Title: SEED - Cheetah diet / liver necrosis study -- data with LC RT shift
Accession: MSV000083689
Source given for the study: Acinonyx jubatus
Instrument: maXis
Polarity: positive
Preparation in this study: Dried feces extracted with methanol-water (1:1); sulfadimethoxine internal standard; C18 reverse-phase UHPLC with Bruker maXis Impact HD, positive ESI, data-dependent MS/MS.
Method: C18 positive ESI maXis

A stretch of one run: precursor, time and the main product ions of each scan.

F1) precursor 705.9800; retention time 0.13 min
644.0080 (999), 705.9825 (641), 602.0215 (423), 582.0217 (113), 603.0308 (102), 645.0107 (94), 685.9698 (90), 84.9626 (61), 686.9935 (54)

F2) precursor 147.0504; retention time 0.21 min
84.9605 (999), 84.0814 (401), 86.9937 (117), 86.0984 (70), 68.9834 (51), 102.9704 (51)

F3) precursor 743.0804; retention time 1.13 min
644.0092 (999), 645.0172 (202), 122.0554 (105), 622.0317 (60), 210.0480 (56), 646.0145 (45)

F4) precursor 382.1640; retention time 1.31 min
202.0382 (999), 184.0283 (956), 220.0496 (456), 283.0977 (171), 84.9609 (114), 203.0409 (112), 174.0426 (92), 185.0330 (85), 156.0333 (80), 138.0213 (53), 301.1066 (46)

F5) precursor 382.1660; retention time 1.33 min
202.0383 (999), 184.0272 (865), 220.0477 (373), 283.0959 (138), 138.0202 (88), 203.0453 (78), 84.9607 (72), 156.0342 (65), 185.0318 (57), 174.0434 (51), 102.9699 (40)

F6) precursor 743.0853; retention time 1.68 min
622.0247 (999), 644.0132 (469), 623.0303 (216), 122.0957 (207), 105.0700 (205), 122.0573 (86), 540.0213 (63), 645.0134 (52), 558.0288 (50)

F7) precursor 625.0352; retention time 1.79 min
622.0287 (999), 623.0310 (177), 540.0060 (107), 477.9896 (43)

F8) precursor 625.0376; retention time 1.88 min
622.0286 (999), 623.0319 (181), 540.0056 (122), 477.9892 (45), 558.0170 (41)

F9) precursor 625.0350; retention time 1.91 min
622.0291 (999), 623.0317 (182), 540.0063 (108), 477.9893 (42)

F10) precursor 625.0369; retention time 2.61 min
622.0284 (999), 623.0315 (177), 540.0068 (118), 477.9888 (45)

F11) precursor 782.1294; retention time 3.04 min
144.0809 (999), 622.0291 (141), 161.1067 (138), 145.0852 (74)

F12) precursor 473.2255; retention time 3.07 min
223.0714 (999), 195.0763 (583), 116.0713 (114), 224.0749 (108), 294.1449 (100), 322.1392 (68), 196.0801 (64)

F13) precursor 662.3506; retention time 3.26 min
529.2759 (999), 402.2131 (630), 373.1859 (554), 430.2087 (533), 345.1918 (370), 530.2816 (223), 231.1120 (198), 431.2091 (181), 403.2184 (141), 374.1935 (123), 472.2529 (86), 385.1895 (57), 531.2799 (55), 215.1394 (52)

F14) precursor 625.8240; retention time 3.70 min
623.0324 (999), 622.0289 (556), 624.0336 (208), 541.0118 (128), 540.0073 (86), 477.9909 (54), 455.9837 (52), 393.9700 (50), 478.9886 (46)

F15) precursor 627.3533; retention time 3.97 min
624.0342 (999), 235.1184 (318), 533.3125 (280), 166.0625 (181), 585.3804 (170), 207.1237 (161), 209.1376 (161), 120.0815 (152), 183.1486 (131), 542.0095 (130), 627.3584 (129), 586.3741 (125), 533.8159 (121), 116.0690 (120)

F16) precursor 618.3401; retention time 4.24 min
540.0061 (999), 477.9891 (399), 558.0170 (261), 475.9941 (221), 207.1123 (210), 455.9881 (200), 393.9725 (187), 413.9778 (146), 331.9525 (127), 415.9722 (114), 351.9614 (113), 289.9450 (94), 457.9821 (67), 541.0054 (65)

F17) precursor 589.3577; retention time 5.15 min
589.3546 (999), 343.1668 (138), 180.1019 (98), 527.1995 (98), 466.2403 (95), 344.1721 (66), 355.2654 (60), 463.2164 (57), 558.0214 (52)

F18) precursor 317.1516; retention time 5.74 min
180.1015 (999), 240.0528 (340), 204.0317 (175), 224.0591 (127), 124.0751 (113), 206.0491 (105), 121.0895 (96), 222.0437 (93), 138.0930 (73), 223.0454 (65), 120.0809 (62), 166.0876 (55), 164.0409 (54), 176.9369 (47)

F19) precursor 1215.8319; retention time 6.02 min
821.5244 (999), 823.5386 (752), 822.5270 (501), 824.5432 (331), 820.5120 (173), 819.5093 (145), 825.5441 (122), 435.2502 (81), 826.5295 (45)

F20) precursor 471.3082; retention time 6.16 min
471.3084 (999), 429.2357 (129), 435.2525 (92), 447.2524 (88), 433.2325 (61), 413.2694 (60), 184.0745 (57), 411.2340 (49), 434.2381 (49), 469.2929 (48), 427.2220 (44), 282.0592 (40), 446.2209 (35), 409.2146 (34)

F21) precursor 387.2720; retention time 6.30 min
387.2725 (999), 293.2099 (112), 201.1649 (24)

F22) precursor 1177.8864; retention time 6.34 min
357.2794 (999), 358.2826 (260), 375.2896 (187), 785.5930 (155), 786.5960 (84), 339.2690 (60), 376.2933 (49)

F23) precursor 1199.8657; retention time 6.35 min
415.2825 (999), 416.2859 (264), 807.5740 (184), 433.2931 (132), 808.5773 (100), 417.2886 (42)

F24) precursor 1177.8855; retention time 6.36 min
357.2796 (999), 358.2829 (263), 375.2899 (179), 785.5933 (138), 786.5967 (74), 339.2691 (63), 376.2932 (47)

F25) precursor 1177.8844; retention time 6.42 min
357.2798 (999), 358.2819 (318), 375.2903 (157), 373.2729 (66), 785.5948 (58), 786.5928 (56), 339.2695 (55), 376.2899 (45), 359.2847 (43)

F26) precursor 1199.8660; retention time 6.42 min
415.2829 (999), 413.2656 (599), 416.2856 (385), 807.5630 (230), 414.2663 (142), 433.2902 (133), 808.5781 (133), 434.3010 (121), 357.2798 (76), 435.2397 (51)

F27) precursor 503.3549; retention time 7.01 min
503.3549 (999), 501.3540 (179), 443.2558 (40)

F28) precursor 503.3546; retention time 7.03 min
503.3542 (999), 501.3534 (138), 443.2572 (90), 419.1677 (29), 445.2654 (27)

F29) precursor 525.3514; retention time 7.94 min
525.3488 (999), 117.0906 (27)

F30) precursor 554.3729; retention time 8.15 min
554.3719 (999), 339.2867 (26), 372.2430 (24)

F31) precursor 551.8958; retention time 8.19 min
447.2902 (999), 117.0571 (596), 117.0912 (545)

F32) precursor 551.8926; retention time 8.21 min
447.2912 (999), 353.2705 (983), 157.1058 (687)

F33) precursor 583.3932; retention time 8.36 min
583.3950 (999), 558.0081 (36)

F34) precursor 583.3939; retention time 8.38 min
583.3931 (999), 447.2984 (25), 558.0236 (20), 99.0813 (17)

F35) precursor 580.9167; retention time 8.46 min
184.8900 (999)

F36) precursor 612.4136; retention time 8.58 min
612.4142 (999), 612.3297 (26), 612.6694 (24)

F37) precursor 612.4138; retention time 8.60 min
612.4130 (999), 447.2869 (16), 506.3434 (16), 184.8889 (14)

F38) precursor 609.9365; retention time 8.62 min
117.0914 (999), 447.2941 (946), 545.3619 (798)

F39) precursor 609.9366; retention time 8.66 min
447.2854 (999), 389.2573 (825)

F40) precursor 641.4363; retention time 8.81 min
641.4354 (999), 171.0138 (32), 121.0138 (26), 391.3044 (25), 137.0103 (25), 153.0037 (24), 155.0194 (20), 172.0145 (16), 284.8171 (16), 392.3058 (13), 159.1361 (12)

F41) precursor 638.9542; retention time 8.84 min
137.0081 (999), 155.0191 (898), 171.0123 (861), 391.3177 (861)

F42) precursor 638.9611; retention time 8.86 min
391.3108 (999), 171.0123 (614), 184.8886 (542)

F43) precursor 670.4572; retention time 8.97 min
670.4572 (999), 391.3081 (48), 153.0023 (36), 447.2944 (27)

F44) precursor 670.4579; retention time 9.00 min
670.4580 (999), 117.0907 (30), 644.5998 (24), 167.0547 (23), 621.4220 (21), 171.0139 (19), 184.8895 (19)

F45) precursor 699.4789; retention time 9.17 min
699.4779 (999), 370.3280 (32), 447.2902 (31), 389.2578 (29)

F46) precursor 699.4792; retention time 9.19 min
699.4802 (999), 391.3092 (29), 447.2838 (25)

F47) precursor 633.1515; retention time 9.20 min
633.1513 (999), 357.0726 (104), 355.0720 (76), 356.0680 (52), 223.0644 (40), 287.0109 (36), 301.0588 (28), 299.0714 (27), 359.0684 (25), 372.1032 (25), 343.0154 (23), 285.0085 (22), 227.0397 (22), 373.0981 (22)

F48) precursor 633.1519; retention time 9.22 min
633.1510 (999), 357.0674 (136), 355.0664 (89), 223.0634 (49), 285.0099 (47), 356.0718 (44), 361.0249 (40), 225.0610 (37), 281.0537 (36), 301.0568 (34), 287.0092 (28), 267.9965 (28), 224.0622 (28), 358.0748 (25)

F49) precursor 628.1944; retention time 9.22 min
355.0700 (999), 223.0658 (429), 299.0649 (391), 285.0107 (288), 356.0701 (265), 357.0703 (208), 371.1029 (177), 281.0527 (156), 359.0290 (143), 300.0647 (118), 73.0477 (113), 225.0431 (106), 625.0347 (106), 341.0190 (100)

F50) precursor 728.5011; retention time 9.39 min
728.4990 (999), 184.8898 (30), 505.3408 (28)

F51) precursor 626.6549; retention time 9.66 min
623.0328 (999), 624.0356 (553), 541.0085 (185), 625.0423 (118), 542.0173 (94), 477.9938 (57), 478.9922 (57), 456.9944 (54), 394.9788 (50), 479.9927 (50), 540.0090 (46), 190.9023 (46), 393.9663 (46), 559.0239 (43)

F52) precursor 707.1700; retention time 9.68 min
707.1706 (999), 357.0680 (62), 355.0710 (52), 223.0632 (34), 299.0634 (32), 285.0071 (27), 301.0638 (25), 360.0305 (24), 361.0300 (23), 373.0973 (22), 356.0687 (21), 431.0900 (19), 287.0196 (19), 224.0721 (17)

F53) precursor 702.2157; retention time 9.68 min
355.0706 (999), 299.0629 (477), 223.0645 (431), 285.0113 (326), 356.0723 (314), 359.0335 (270), 281.0513 (245), 429.0853 (235), 360.0298 (227), 371.1001 (224), 372.1034 (187), 225.0453 (174), 341.0188 (170), 357.0688 (158)

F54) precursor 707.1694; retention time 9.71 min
707.1710 (999), 355.0720 (103), 357.0716 (69), 356.0724 (61), 359.0307 (43), 361.0268 (31), 285.0162 (31), 373.1017 (28), 266.9988 (27), 225.0511 (27), 358.0638 (26), 359.0713 (26), 223.0637 (24), 301.0569 (23)

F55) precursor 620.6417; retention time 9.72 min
540.0079 (999), 477.9907 (400), 558.0179 (291), 393.9717 (244), 455.9891 (241), 475.9965 (227), 413.9780 (146), 331.9542 (137), 541.0106 (135), 415.9738 (123), 351.9607 (97), 289.9435 (90), 457.9854 (64), 478.9893 (52)

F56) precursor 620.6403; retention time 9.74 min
540.0075 (999), 477.9902 (380), 558.0173 (267), 475.9942 (233), 393.9694 (227), 455.9894 (205), 415.9739 (128), 541.0124 (123), 413.9775 (122), 331.9548 (93), 351.9598 (81), 289.9446 (68), 457.9843 (64), 395.9711 (44)

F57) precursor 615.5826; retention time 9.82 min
615.5820 (999), 540.0042 (54)

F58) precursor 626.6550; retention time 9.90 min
623.0334 (999), 624.0358 (623), 541.0071 (186), 478.9918 (95), 394.9769 (70), 625.0375 (61), 542.0114 (56), 559.0234 (51), 415.9794 (47), 190.9021 (41), 622.0269 (40)

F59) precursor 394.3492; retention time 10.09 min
394.3492 (999), 134.0952 (135), 379.3128 (48)

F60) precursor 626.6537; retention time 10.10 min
623.0338 (999), 624.0334 (636), 541.0065 (126), 625.0369 (91), 542.0143 (79), 540.0175 (62), 190.9023 (54), 622.0309 (50), 394.9744 (41)

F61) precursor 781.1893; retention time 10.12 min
781.1886 (999), 357.0667 (145), 355.0749 (114), 431.0884 (109), 359.0330 (77), 356.0665 (67), 360.0275 (65), 342.0176 (62), 299.0560 (56), 282.0521 (54), 373.1051 (46), 433.0822 (44), 300.0657 (41), 225.0661 (41)

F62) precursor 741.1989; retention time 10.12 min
299.0623 (999), 281.0521 (686), 359.0296 (549), 415.0370 (389), 355.0730 (352), 341.0170 (321), 300.0632 (296), 147.0683 (286), 149.0448 (265), 221.0853 (261), 225.0422 (251), 239.0956 (225), 417.0373 (210), 167.0547 (205)

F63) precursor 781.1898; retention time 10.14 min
781.1866 (999), 355.0705 (176), 357.0693 (159), 356.0700 (151), 299.0642 (109), 358.0668 (87), 223.0641 (81), 373.0984 (74), 301.0584 (70), 359.0268 (68), 285.0110 (65), 341.0189 (47), 361.0252 (45), 343.0167 (42)

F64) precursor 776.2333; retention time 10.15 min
355.0695 (999), 359.0284 (443), 299.0622 (429), 356.0708 (339), 371.1006 (316), 223.0635 (308), 357.0660 (258), 285.0094 (237), 429.0925 (225), 281.0529 (194), 372.1053 (137), 360.0271 (126), 266.9996 (120), 341.0206 (119)

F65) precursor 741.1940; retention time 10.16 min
299.0609 (999), 359.0285 (576), 281.0524 (559), 149.0450 (387), 167.0562 (283), 239.0951 (258), 300.0622 (242), 415.0363 (241), 341.0205 (227), 360.0291 (227), 301.0612 (196), 285.0105 (190), 221.0831 (183), 147.0660 (177)

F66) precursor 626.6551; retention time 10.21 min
623.0334 (999), 624.0352 (630), 541.0111 (153), 625.0385 (89), 542.0156 (80), 559.0229 (71), 190.9022 (67), 478.9962 (59), 393.9743 (58), 414.9767 (50), 456.9960 (47), 289.9435 (44)

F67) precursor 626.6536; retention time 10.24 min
623.0331 (999), 624.0337 (739), 541.0103 (219), 478.9918 (97), 542.0106 (95), 625.0389 (89), 540.0026 (79), 559.0237 (78), 413.9805 (56), 622.0344 (53), 477.9935 (53), 560.0291 (51), 394.9731 (47), 269.9357 (46)

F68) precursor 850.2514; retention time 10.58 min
355.0700 (999), 356.0707 (413), 359.0291 (366), 299.0627 (347), 371.1009 (294), 429.0904 (230), 357.0701 (188), 372.1034 (165), 341.0152 (159), 223.0639 (156), 285.0091 (156), 281.0507 (132), 430.0939 (124), 300.0624 (117)

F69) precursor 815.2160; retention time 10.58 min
355.0694 (999), 299.0614 (587), 285.0099 (394), 221.0842 (379), 356.0701 (342), 239.0953 (282), 281.0506 (264), 149.0444 (234), 359.0270 (216), 167.0563 (152), 429.0845 (152), 225.0432 (150), 415.0395 (149), 300.0601 (148)

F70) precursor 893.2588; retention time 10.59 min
355.0703 (999), 371.1005 (336), 299.0627 (295), 359.0272 (290), 429.0925 (271), 356.0720 (248), 357.0689 (213), 281.0473 (191), 285.0086 (177), 221.0860 (155), 223.0652 (137), 445.1205 (135), 341.0183 (133), 239.0963 (130)

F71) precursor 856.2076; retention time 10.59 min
856.2122 (999), 357.0695 (590), 356.0691 (422), 355.0740 (379), 360.0261 (303), 299.0651 (259), 285.0107 (249), 223.0638 (246), 372.1038 (223), 281.0537 (209), 301.0593 (184), 287.0091 (162), 373.0979 (156), 190.9022 (147)

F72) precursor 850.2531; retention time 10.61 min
355.0714 (999), 356.0729 (422), 371.1014 (416), 359.0295 (337), 299.0622 (322), 429.0895 (243), 285.0099 (230), 223.0624 (227), 357.0694 (216), 281.0512 (178), 360.0262 (175), 300.0627 (160), 341.0141 (133), 430.0866 (131)

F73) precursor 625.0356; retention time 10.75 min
622.0293 (999), 623.0323 (165), 540.0065 (132), 477.9894 (50), 558.0178 (47)

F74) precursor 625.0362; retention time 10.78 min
622.0294 (999), 623.0319 (179), 540.0068 (121), 477.9906 (43)

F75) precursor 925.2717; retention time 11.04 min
355.0694 (999), 922.0122 (578), 371.1004 (401), 359.0292 (365), 429.0884 (331), 299.0625 (316), 356.0705 (295), 357.0675 (192), 223.0630 (190), 372.1063 (161), 341.0177 (159), 923.0081 (150), 430.0885 (148), 445.1211 (136)

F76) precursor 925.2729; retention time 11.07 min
355.0709 (999), 922.0108 (440), 371.1024 (390), 356.0703 (348), 359.0286 (334), 429.0900 (305), 299.0613 (245), 357.0717 (194), 445.1154 (169), 223.0641 (159), 430.0882 (154), 285.0103 (142), 372.1038 (137), 341.0184 (129)

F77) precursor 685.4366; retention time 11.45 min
685.4371 (999), 685.3397 (13)

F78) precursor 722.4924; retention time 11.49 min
685.4360 (999), 551.3298 (458), 495.2700 (349), 686.4388 (304), 607.3875 (278), 663.4513 (215), 496.2725 (141), 608.3965 (128), 552.3300 (120), 664.4570 (90), 439.2032 (63), 609.4030 (49)

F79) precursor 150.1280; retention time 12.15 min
107.0737 (999), 96.0818 (796), 109.0767 (610), 150.1297 (599), 136.0995 (574), 79.0554 (523), 122.0948 (487), 135.0912 (410), 111.0931 (356), 110.0836 (327), 105.0452 (316), 134.0711 (309), 106.0646 (291), 121.0753 (283)
